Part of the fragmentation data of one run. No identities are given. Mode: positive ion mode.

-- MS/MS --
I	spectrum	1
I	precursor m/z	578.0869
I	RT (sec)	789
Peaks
144.073 [3%] 155.097 [2%]
199.124 [2%] 221.135 [3%]
243.158 [4%] 265.165 [5%]
353.213 [2%] 441.270 [4%]
470.953 [2%] 544.001 [3%]
566.815 [2%] 567.062 [2%]
573.064 [3%] 578.095 [100%]

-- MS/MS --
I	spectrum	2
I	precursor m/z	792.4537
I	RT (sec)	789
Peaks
641.408 [2%] 659.946 [2%]
718.805 [2%] 739.355 [1%]
742.438 [2%] 775.280 [2%]
787.371 [2%] 787.425 [2%]
789.016 [2%] 789.666 [2%]
789.975 [2%] 790.503 [2%]
790.925 [6%] 792.453 [100%]

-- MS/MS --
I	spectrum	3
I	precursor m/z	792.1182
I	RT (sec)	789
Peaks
587.116 [2%] 751.861 [2%]
764.074 [2%] 767.186 [2%]
784.119 [2%] 784.491 [2%]
786.321 [2%] 787.210 [2%]
787.341 [2%] 788.208 [1%]
788.381 [2%] 789.323 [2%]
789.614 [2%] 792.119 [100%]

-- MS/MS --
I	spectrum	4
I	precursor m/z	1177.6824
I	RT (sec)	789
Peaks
1059.370 [1%] 1156.267 [1%]
1171.366 [1%] 1174.586 [2%]
1176.164 [2%] 1177.682 [100%]

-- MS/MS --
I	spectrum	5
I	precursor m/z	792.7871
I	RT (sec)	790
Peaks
668.197 [1%] 771.444 [1%]
772.410 [1%] 776.890 [2%]
781.456 [1%] 783.548 [2%]
785.753 [1%] 789.665 [2%]
790.166 [2%] 791.211 [3%]
791.279 [1%] 792.786 [100%]

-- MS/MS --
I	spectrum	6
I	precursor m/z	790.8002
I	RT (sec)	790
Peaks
547.303 [2%] 733.380 [3%]
742.004 [3%] 760.765 [2%]
772.992 [2%] 783.573 [2%]
785.477 [2%] 786.280 [5%]
787.064 [3%] 787.531 [3%]
787.656 [3%] 787.806 [3%]
788.600 [3%] 790.798 [100%]

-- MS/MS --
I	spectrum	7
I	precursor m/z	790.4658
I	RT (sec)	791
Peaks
122.105 [1%] 142.977 [2%]
684.038 [1%] 756.126 [3%]
768.011 [2%] 770.117 [1%]
772.467 [1%] 773.408 [3%]
776.770 [1%] 783.986 [3%]
787.164 [4%] 788.086 [3%]
788.517 [3%] 790.465 [100%]

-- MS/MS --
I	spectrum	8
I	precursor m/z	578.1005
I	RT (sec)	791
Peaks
124.082 [3%] 265.164 [5%]
294.846 [2%] 327.199 [3%]
331.194 [3%] 338.886 [2%]
427.258 [2%] 441.267 [2%]
455.946 [3%] 544.998 [2%]
558.655 [2%] 559.009 [3%]
572.823 [3%] 578.100 [100%]

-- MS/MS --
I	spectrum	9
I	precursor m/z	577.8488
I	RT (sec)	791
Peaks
89.060 [3%] 177.113 [3%]
221.138 [2%] 294.845 [2%]
309.169 [2%] 309.193 [7%]
331.207 [2%] 353.223 [1%]
408.759 [3%] 485.293 [2%]
518.025 [2%] 523.038 [2%]
559.333 [2%] 577.851 [100%]

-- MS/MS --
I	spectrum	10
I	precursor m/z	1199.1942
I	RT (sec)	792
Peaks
718.194 [1%] 1096.615 [1%]
1160.791 [1%] 1164.071 [2%]
1171.695 [2%] 1171.843 [1%]
1173.362 [1%] 1194.900 [1%]
1196.995 [2%] 1197.073 [1%]
1197.322 [1%] 1197.406 [2%]
1197.467 [1%] 1199.192 [100%]

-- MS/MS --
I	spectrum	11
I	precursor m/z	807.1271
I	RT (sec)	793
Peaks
148.087 [2%] 598.923 [2%]
608.294 [1%] 767.574 [3%]
770.660 [2%] 771.027 [3%]
786.457 [2%] 796.366 [2%]
800.648 [3%] 803.300 [3%]
804.268 [3%] 804.501 [1%]
805.167 [3%] 807.128 [100%]

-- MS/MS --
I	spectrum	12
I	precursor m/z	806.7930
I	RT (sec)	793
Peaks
133.086 [1%] 265.141 [1%]
601.199 [1%] 645.194 [1%]
659.963 [1%] 745.071 [1%]
758.581 [1%] 785.464 [2%]
793.791 [1%] 797.117 [2%]
797.782 [1%] 799.619 [1%]
805.197 [2%] 806.796 [100%]

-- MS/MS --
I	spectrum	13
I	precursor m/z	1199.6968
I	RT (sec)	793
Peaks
1193.742 [1%] 1193.966 [1%]
1195.250 [2%] 1197.883 [1%]
1198.110 [1%] 1199.696 [100%]

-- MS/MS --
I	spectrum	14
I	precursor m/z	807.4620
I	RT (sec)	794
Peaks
726.692 [2%] 745.365 [2%]
766.399 [2%] 773.686 [2%]
784.749 [2%] 790.026 [2%]
793.502 [2%] 802.535 [3%]
803.303 [1%] 804.352 [2%]
805.286 [3%] 805.379 [1%]
805.434 [3%] 807.464 [100%]

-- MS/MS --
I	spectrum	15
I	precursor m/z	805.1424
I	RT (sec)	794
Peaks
232.130 [3%] 254.142 [2%]
737.907 [3%] 759.461 [3%]
793.859 [3%] 799.010 [3%]
799.744 [3%] 799.790 [3%]
800.431 [3%] 801.275 [3%]
801.590 [2%] 803.032 [3%]
803.430 [3%] 805.140 [100%]

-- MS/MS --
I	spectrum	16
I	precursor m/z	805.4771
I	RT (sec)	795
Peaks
705.224 [3%] 758.151 [3%]
769.452 [3%] 773.792 [3%]
787.204 [3%] 790.641 [3%]
792.079 [3%] 797.981 [3%]
798.636 [3%] 801.039 [3%]
801.680 [3%] 803.517 [3%]
803.966 [4%] 805.476 [100%]

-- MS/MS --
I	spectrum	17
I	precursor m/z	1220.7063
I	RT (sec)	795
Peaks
958.976 [3%] 1010.092 [2%]
1061.122 [1%] 1175.030 [1%]
1187.798 [3%] 1216.467 [2%]
1217.140 [3%] 1217.581 [2%]
1218.644 [1%] 1220.704 [100%]

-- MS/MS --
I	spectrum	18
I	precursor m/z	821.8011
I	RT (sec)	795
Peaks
201.112 [1%] 692.733 [3%]
732.593 [3%] 801.377 [3%]
808.418 [2%] 816.093 [3%]
816.524 [3%] 817.684 [2%]
818.221 [2%] 818.516 [3%]
818.961 [3%] 819.832 [3%]
819.905 [2%] 821.802 [100%]

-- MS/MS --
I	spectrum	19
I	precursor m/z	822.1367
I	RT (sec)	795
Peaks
628.360 [3%] 691.280 [3%]
803.491 [3%] 808.227 [3%]
813.881 [3%] 815.433 [3%]
815.614 [3%] 816.274 [2%]
816.431 [3%] 816.926 [3%]
818.583 [3%] 818.801 [5%]
819.449 [2%] 822.135 [100%]

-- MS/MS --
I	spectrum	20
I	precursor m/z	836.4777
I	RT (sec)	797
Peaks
173.093 [1%] 733.276 [2%]
759.910 [4%] 759.997 [1%]
798.348 [1%] 804.741 [4%]
809.685 [3%] 817.009 [4%]
817.578 [3%] 834.584 [4%]
834.666 [1%] 834.713 [1%]
834.914 [3%] 836.477 [100%]

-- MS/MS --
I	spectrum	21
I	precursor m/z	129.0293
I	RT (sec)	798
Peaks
56.943 [7%] 84.961 [4%]
97.003 [25%] 100.932 [8%]
101.006 [3%] 109.025 [14%]
111.078 [1%] 113.951 [2%]
129.031 [100%]

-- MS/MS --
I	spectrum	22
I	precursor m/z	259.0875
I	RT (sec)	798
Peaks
127.838 [2%] 194.935 [3%]
195.252 [1%] 213.075 [4%]
215.091 [2%] 226.881 [4%]
226.957 [6%] 227.004 [6%]
227.094 [10%] 227.113 [7%]
227.151 [1%] 228.195 [4%]
228.862 [1%] 259.087 [100%]

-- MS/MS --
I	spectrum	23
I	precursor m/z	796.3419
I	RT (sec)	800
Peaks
409.162 [16%] 410.166 [22%]
709.426 [3%] 778.954 [3%]
784.053 [2%] 791.053 [5%]
792.646 [3%] 793.022 [3%]
793.773 [3%] 794.062 [3%]
794.515 [2%] 796.341 [100%]

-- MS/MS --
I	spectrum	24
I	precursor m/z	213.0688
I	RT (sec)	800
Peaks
87.019 [3%] 108.026 [2%]
121.065 [2%] 123.031 [3%]
131.026 [3%] 135.033 [3%]
153.039 [33%] 171.961 [4%]
185.013 [2%] 191.052 [2%]
193.086 [2%] 213.069 [100%]

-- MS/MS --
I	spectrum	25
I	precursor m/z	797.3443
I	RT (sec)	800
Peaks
243.071 [3%] 409.164 [9%]
410.167 [13%] 411.169 [16%]
412.169 [2%] 483.771 [2%]
668.094 [3%] 695.348 [2%]
788.091 [3%] 792.441 [3%]
794.690 [2%] 795.363 [3%]
795.435 [3%] 797.344 [100%]

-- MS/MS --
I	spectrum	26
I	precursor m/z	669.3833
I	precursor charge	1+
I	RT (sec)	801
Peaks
81.033 [8%] 83.050 [10%]
151.079 [4%] 240.134 [5%]
282.202 [6%] 283.209 [4%]
343.875 [5%] 409.165 [82%]
410.168 [100%] 411.167 [7%]
669.383 [5%]

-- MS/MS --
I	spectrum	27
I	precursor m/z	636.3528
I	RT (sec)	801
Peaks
250.178 [6%] 406.151 [7%]
409.164 [100%] 630.586 [5%]
634.131 [11%] 634.791 [5%]
636.352 [82%]

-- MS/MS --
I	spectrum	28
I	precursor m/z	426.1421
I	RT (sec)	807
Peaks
147.099 [2%] 177.109 [2%]
199.122 [4%] 221.140 [10%]
377.115 [1%] 389.926 [12%]
390.231 [8%] 394.013 [6%]
394.132 [2%] 395.044 [1%]
395.445 [1%] 422.455 [2%]
422.698 [1%] 426.142 [100%]

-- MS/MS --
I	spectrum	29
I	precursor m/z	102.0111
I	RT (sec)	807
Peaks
58.020 [16%] 68.981 [3%]
69.983 [19%] 70.061 [1%]
70.982 [6%] 73.027 [6%]
102.011 [100%]

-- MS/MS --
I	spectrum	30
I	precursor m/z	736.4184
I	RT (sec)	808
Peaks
691.531 [4%] 710.800 [6%]
723.746 [4%] 728.630 [4%]
731.724 [4%] 731.957 [4%]
732.625 [4%] 732.865 [5%]
733.258 [5%] 733.975 [4%]
734.073 [5%] 734.276 [5%]
734.648 [6%] 736.415 [100%]

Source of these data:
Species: Mus musculus
Instrument: 6545 Q-TOF LC/MS
Preparation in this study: BALF extracted with chloroform-methanol-water (1:3:1); LC-MS/MS on Agilent 6545 Q-TOF, Poroshell 120 SB-C18 column (2.1 x 100 mm, 2.7 um), positive electrospray.
Run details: material: bronchoalveolar lavage fluid; latitude and longitude as deposited: 40.00 N, 83.02 W; extract: chloroform-methanol-water (1:3:1); treatment: untreated control; health: healthy
Title: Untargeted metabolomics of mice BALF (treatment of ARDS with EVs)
